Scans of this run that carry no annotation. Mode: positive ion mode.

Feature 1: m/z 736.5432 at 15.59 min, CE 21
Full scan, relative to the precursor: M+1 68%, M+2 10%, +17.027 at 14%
mass/charge	Relative intensity
306.1593	3
495.2642	4
551.3273	8
568.1982	3
607.3911	15
663.4524	11
736.5425	100

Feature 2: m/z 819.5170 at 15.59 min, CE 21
mass/charge	Relative intensity
119.1147	92
156.1748	85
187.2248	91
204.2178	100
362.1920	97
449.8879	93
737.1442	96

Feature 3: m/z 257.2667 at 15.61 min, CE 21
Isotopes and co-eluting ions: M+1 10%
mass/charge	Relative intensity
195.0127	3
196.0053	1
228.9264	1
257.2669	100

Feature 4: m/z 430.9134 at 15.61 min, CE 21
mass/charge	Relative intensity
56.9702	4
58.9697	3
60.0809	11
64.9775	11
80.9952	3
94.9252	3
98.9844	4
103.0772	3
110.0304	3
158.9640	100
181.0868	4
311.2930	4
430.9155	17

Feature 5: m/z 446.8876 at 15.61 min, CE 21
mass/charge	Relative intensity
83.0816	30
149.0230	59
174.9384	100
289.7485	33
293.0692	28
431.0349	36
439.2537	31

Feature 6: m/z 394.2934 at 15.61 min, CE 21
mass/charge	Relative intensity
50.0594	35
78.1078	33
127.0435	33
149.0232	38
150.0266	71
151.0284	39
169.0400	44
208.0760	36
209.1174	100

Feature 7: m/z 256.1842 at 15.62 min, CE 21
mass/charge	Relative intensity
125.1073	1
194.0093	4
256.1840	100

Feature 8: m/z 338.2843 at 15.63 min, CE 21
mass/charge	Relative intensity
97.1011	11
256.2635	91
302.2837	6
303.3033	7
321.3143	16
338.2846	100

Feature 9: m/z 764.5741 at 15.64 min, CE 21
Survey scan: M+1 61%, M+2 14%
mass/charge	Relative intensity
102.1277	100
203.0851	2
607.3903	1
663.4542	1
764.5737	36

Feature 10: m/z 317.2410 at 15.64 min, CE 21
mass/charge	Relative intensity
61.9363	14
102.1277	100
267.3345	14

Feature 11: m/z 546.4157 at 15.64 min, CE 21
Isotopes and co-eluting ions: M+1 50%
mass/charge	Relative intensity
80.8879	36
148.0846	44
156.1385	100
309.7691	35
323.8860	41
402.0401	45
453.7182	40
514.2241	49

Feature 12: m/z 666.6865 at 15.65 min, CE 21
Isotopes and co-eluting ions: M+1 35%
mass/charge	Relative intensity
71.9792	5
102.1277	100
247.8027	6
262.0279	5
357.0937	5
545.0740	6
554.3397	8
565.5671	13
610.4012	11
615.7880	7
666.6868	26

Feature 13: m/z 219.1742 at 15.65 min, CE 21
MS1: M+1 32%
mass/charge	Relative intensity
120.0023	2
194.9779	2
219.1742	100

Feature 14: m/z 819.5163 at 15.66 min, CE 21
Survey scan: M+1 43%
mass/charge	Relative intensity
98.4737	82
108.8001	100
110.3532	87
120.6859	87
203.4783	86
217.0301	96
253.4422	80
513.0067	85

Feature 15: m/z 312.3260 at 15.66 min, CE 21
mass/charge	Relative intensity
58.9820	8
100.0248	8
125.1074	8
138.0088	7
207.1846	8
239.0428	8
241.0942	7
263.7372	6
312.3257	100

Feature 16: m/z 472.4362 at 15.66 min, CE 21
mass/charge	Relative intensity
57.0194	68
91.0206	53
102.1276	100
162.8858	58
163.7952	57
164.8676	53
187.1456	73
266.9165	65
336.8195	63

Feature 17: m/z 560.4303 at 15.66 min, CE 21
mass/charge	Relative intensity
133.0571	37
158.9640	69
170.1540	100
207.8884	34
214.8430	31
234.8981	31
385.0470	34
410.2478	39

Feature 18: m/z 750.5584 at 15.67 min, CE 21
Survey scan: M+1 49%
mass/charge	Relative intensity
88.1120	100
663.4540	1
750.5581	61

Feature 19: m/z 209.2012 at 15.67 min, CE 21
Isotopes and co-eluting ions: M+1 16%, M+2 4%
mass/charge	Relative intensity
149.0233	3
167.0340	1
209.2011	100

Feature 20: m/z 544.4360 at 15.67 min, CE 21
mass/charge	Relative intensity
70.9793	47
109.0381	42
158.9641	55
224.2454	38
227.0833	100
231.1275	40
257.8466	37
372.3816	49

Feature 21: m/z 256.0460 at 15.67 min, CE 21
mass/charge	Relative intensity
88.0757	8
125.1073	9
194.0094	61
256.0460	100

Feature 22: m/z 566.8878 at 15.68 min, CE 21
mass/charge	Relative intensity
67.9404	33
68.0785	32
77.9245	39
81.0622	39
158.9643	92
177.0482	35
178.1223	34
281.2955	45
282.2792	57
283.2818	56
299.3062	43
300.3084	43
310.3098	44
310.3298	55
311.3130	100
327.3378	52
328.3405	89
428.4381	40
429.0351	42
430.9146	58
482.0870	40

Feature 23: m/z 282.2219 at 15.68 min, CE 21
mass/charge	Relative intensity
58.9417	4
126.9174	4
203.0857	18
282.2217	100

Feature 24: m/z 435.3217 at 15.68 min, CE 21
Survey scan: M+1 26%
mass/charge	Relative intensity
53.9874	26
309.9120	28
315.1369	31
412.7405	27
435.3250	100

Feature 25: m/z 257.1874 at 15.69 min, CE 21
mass/charge	Relative intensity
60.0092	1
195.0129	4
257.1876	100

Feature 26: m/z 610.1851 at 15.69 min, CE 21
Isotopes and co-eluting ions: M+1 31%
mass/charge	Relative intensity
86.8952	9
211.8719	9
239.0948	13
309.0273	10
355.0705	71
404.0158	9
466.4842	9
497.2733	10
537.5378	14
610.1844	100

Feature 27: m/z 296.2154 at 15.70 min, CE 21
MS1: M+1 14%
mass/charge	Relative intensity
125.1073	20
134.0607	1
207.1857	42
208.1895	1
296.2156	100

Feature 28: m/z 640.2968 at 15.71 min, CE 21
mass/charge	Relative intensity
67.8874	17
102.1275	100
187.0983	21
328.9445	19
429.1093	19

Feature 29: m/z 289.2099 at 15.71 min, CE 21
mass/charge	Relative intensity
52.9814	11
88.1121	100
155.9954	10
158.9630	12

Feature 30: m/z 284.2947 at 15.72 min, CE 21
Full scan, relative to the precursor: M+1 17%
mass/charge	Relative intensity
284.0553	1
284.2946	100

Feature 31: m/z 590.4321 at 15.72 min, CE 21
mass/charge	Relative intensity
102.1276	100
223.2139	16
260.3254	15
590.4289	16

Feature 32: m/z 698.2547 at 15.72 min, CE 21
mass/charge	Relative intensity
80.0488	18
102.1278	31
138.9906	19
221.0837	48
239.0945	36
267.8972	20
319.1984	20
328.7589	19
369.0864	20
369.1220	36
379.1172	19
416.4299	18
429.7189	19
445.4388	20
632.5373	19
698.2519	100

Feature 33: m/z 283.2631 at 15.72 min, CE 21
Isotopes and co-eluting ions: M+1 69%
mass/charge	Relative intensity
105.8694	6
252.0018	6
264.7298	6
283.2632	100

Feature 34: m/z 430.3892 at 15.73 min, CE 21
mass/charge	Relative intensity
60.0808	14
64.9774	12
69.9774	5
80.0883	4
98.9840	5
158.9640	100
171.0050	5
311.2933	7
335.9939	4
343.1458	5
430.3893	13

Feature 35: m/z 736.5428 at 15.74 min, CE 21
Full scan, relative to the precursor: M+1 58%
mass/charge	Relative intensity
102.1277	4
152.8167	3
159.8789	3
278.1323	3
365.7305	4
495.2673	5
521.8101	3
551.3271	9
607.3901	8
615.2661	3
663.4536	15
736.5422	100

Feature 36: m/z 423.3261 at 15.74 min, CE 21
mass/charge	Relative intensity
63.9411	6
285.0974	8
393.3878	7
423.3256	100

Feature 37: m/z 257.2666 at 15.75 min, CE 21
mass/charge	Relative intensity
70.0695	1
83.0715	1
108.0507	1
145.8436	1
195.0126	2
196.0051	1
203.2606	1
203.7727	1
210.1355	1
222.1632	1
257.2668	100

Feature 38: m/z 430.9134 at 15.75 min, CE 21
mass/charge	Relative intensity
60.0808	11
64.9775	9
117.0376	3
158.9640	100
313.1614	3
385.0308	4
400.9760	3
430.9126	16

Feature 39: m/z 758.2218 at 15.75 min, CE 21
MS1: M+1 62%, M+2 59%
mass/charge	Relative intensity
139.0068	3
149.0448	8
184.0733	5
221.0844	7
225.0430	5
239.0948	4
281.0511	13
299.0611	26
317.0639	3
341.0174	7
355.0695	8
359.0291	14
415.0360	14
429.0872	14
503.1060	9
599.9077	3
758.2209	100

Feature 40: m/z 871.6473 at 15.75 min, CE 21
mass/charge	Relative intensity
160.1629	11
209.2012	100
246.3055	10
415.3440	14
624.7318	13

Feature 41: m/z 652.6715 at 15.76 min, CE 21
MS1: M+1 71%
mass/charge	Relative intensity
88.1120	100
207.1599	7
281.0903	8
380.8883	8
415.8389	7
441.7620	7
450.4503	6
555.0787	7
565.5628	11
567.7518	7
652.6710	35

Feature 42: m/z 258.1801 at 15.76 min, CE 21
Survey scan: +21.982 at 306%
mass/charge	Relative intensity
103.9305	3
196.0053	13
240.0313	4
258.1790	100

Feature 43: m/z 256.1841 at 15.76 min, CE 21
mass/charge	Relative intensity
88.0757	1
194.0092	5
256.1841	100

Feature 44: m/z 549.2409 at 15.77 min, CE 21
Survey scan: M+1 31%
mass/charge	Relative intensity
66.0896	79
102.1279	100
324.7133	66
374.0332	73
409.3795	74
413.2675	81
463.9998	80
535.5652	62

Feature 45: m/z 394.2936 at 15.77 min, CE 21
mass/charge	Relative intensity
62.0462	60
81.0956	51
94.9685	65
100.9195	69
107.8970	55
149.0230	71
150.0266	100
151.0280	71
185.7811	61
197.0104	53
209.1172	98
220.8889	56
290.9988	54
394.2981	79

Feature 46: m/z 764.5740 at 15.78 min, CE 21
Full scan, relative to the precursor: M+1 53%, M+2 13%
mass/charge	Relative intensity
102.1277	100
607.3895	1
663.4541	1
764.5742	37

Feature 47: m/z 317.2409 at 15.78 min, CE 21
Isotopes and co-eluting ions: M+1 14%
mass/charge	Relative intensity
102.1277	100
125.1661	9
159.9968	10
177.1303	10
182.0954	9
289.1575	8

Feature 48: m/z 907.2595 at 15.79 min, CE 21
mass/charge	Relative intensity
197.9138	19
276.3058	22
355.0694	26
359.0294	27
375.9670	20
482.1794	24
907.2596	100

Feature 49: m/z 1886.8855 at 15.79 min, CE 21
mass/charge	Relative intensity
154.4339	74
166.5586	74
217.3755	88
226.0836	75
305.4948	86
517.6774	74
580.0837	78
702.6095	88
902.9240	77
1199.5105	91
1283.2303	91
1799.1431	100

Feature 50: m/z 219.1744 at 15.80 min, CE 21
mass/charge	Relative intensity
70.8981	2
78.0481	2
112.8870	2
177.0906	2
202.0656	2
219.1742	100

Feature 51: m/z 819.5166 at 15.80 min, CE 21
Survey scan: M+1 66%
mass/charge	Relative intensity
127.9433	100
156.1744	96
245.0439	92
550.0901	93

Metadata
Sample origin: Homo sapiens; human cytomegalovirus
Instrument: Thermo Orbitrap Exploris 240
Material: cultured primary fibroblast cells
Method: positive mode, reversed phase C18
Treatment: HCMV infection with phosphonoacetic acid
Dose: 100 ug/mL
Time: 72 hours post infection
Strain: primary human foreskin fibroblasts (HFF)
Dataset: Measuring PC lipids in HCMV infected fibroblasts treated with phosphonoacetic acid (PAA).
